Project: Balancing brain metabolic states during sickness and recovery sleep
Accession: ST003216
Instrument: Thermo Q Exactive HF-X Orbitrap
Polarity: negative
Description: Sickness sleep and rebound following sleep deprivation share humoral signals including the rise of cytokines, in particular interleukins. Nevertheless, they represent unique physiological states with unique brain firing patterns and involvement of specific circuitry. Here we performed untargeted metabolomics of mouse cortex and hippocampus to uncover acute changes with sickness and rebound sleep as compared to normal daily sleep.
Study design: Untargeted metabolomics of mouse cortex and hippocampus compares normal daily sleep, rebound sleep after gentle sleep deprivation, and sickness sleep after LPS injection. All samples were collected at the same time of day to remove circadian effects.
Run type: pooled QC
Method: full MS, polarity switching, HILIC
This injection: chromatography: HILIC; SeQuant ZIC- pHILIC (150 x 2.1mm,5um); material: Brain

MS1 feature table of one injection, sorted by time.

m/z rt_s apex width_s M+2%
166.9937 868 1.2e6 15 -
151.0400 868 8.3e5 497 -
128.0353 871 3.0e6 17 -
143.1077 871 2.9e6 4 -
96.9696 871 1.8e6 31 -
238.8917 872 4.1e6 8 -
138.0196 872 3.8e6 4 -
87.0451 872 2.9e6 6 -
174.9749 872 1.2e6 4 -
94.9903 873 3.2e6 11 -
156.9621 873 3.7e5 12 -
121.0295 874 3.9e6 11 -
73.0295 874 1.7e6 7 -
165.0192 874 3.9e5 115 -
101.0607 875 4.1e6 7 -
84.0091 875 1.7e6 21 -
174.9524 875 1.4e6 29 -
89.0244 875 1.1e6 15 -
350.9080 875 4.4e5 24 -
78.9590 876 4.2e6 11 -
87.0451 876 3.0e6 11 -
219.1754 876 2.9e6 25 -
176.9607 876 2.1e6 28 -
174.9383 876 1.2e6 6 -
121.0294 877 4.0e6 22 -
157.1233 877 3.7e6 16 -
902.7583 877 3.7e5 108 -
174.9746 879 1.1e6 6 -
112.0515 879 1.0e6 52 -
174.9368 879 9.9e5 7 -
252.9340 880 4.2e5 115 -
128.0353 882 3.1e6 12 -
73.0295 882 1.9e6 10 -
89.0244 882 9.3e5 7 -
238.8917 883 3.4e6 47 -
219.1754 883 2.9e6 19 -
726.7949 884 2.7e6 108 6
166.9937 884 1.2e6 14 -
801.8228 884 3.2e5 99 -
101.0607 886 4.1e6 11 -
93.0345 886 3.8e6 18 -
129.0921 886 2.3e6 10 -
78.9590 889 4.1e6 15 -
174.9387 889 1.1e6 3 -
138.0196 892 3.7e6 8 -
87.0451 892 2.9e6 19 -
174.9752 892 1.2e6 11 -
96.9600 892 4.7e5 64 -
115.0763 893 4.1e6 6 -
176.9607 893 2.1e6 18 -
91.0220 894 4.5e6 8 -
129.0920 894 2.2e6 7 -
174.9610 894 1.2e6 20 -
174.9383 895 1.1e6 6 -
790.8320 895 5.5e5 107 -
128.0352 897 2.9e6 16 -
94.9903 898 3.0e6 8 -
96.9695 898 1.7e6 8 -
156.9423 898 3.9e5 30 -
101.0607 899 4.2e6 11 -
129.0921 899 2.2e6 7 -
89.0244 899 1.1e6 16 -
115.0763 900 4.3e6 12 -
374.8662 900 9.5e5 114 -
234.9358 900 6.7e5 86 -
101.0607 902 4.0e6 14 -
138.0195 902 3.6e6 37 -
166.9936 902 1.4e6 19 -
174.9638 902 3.8e5 11 -
156.9426 902 3.7e5 29 -
156.9498 902 3.5e5 24 -
174.9748 904 1.1e6 10 -
143.1076 906 3.1e6 15 -
350.9087 906 4.3e5 41 -
94.9902 907 3.4e6 12 -
89.0243 907 9.5e5 12 -
121.0294 908 3.8e6 5 -
93.0345 908 3.7e6 10 -
174.9375 908 1.1e6 23 -
174.9623 909 5.6e5 30 -
158.9502 909 5.2e5 73 -
84.0090 910 1.8e6 26 -
174.9751 910 1.1e6 23 -
157.1232 911 3.9e6 50 -
121.0294 911 3.8e6 7 -
87.0450 911 3.0e6 8 -
176.9606 911 2.1e6 24 -
73.0294 911 1.8e6 34 -
96.9695 911 1.6e6 14 -
350.9087 911 3.9e5 60 -
115.0763 912 4.4e6 16 -
143.1076 912 3.0e6 10 -
392.8769 912 1.7e6 110 -
129.0920 913 2.3e6 16 -
174.9735 913 6.2e5 6 -
89.0243 916 9.2e5 12 -
128.0352 917 3.0e6 18 -
165.0192 917 3.6e5 146 -
174.9357 917 3.2e5 8 -
73.0294 918 1.7e6 6 -
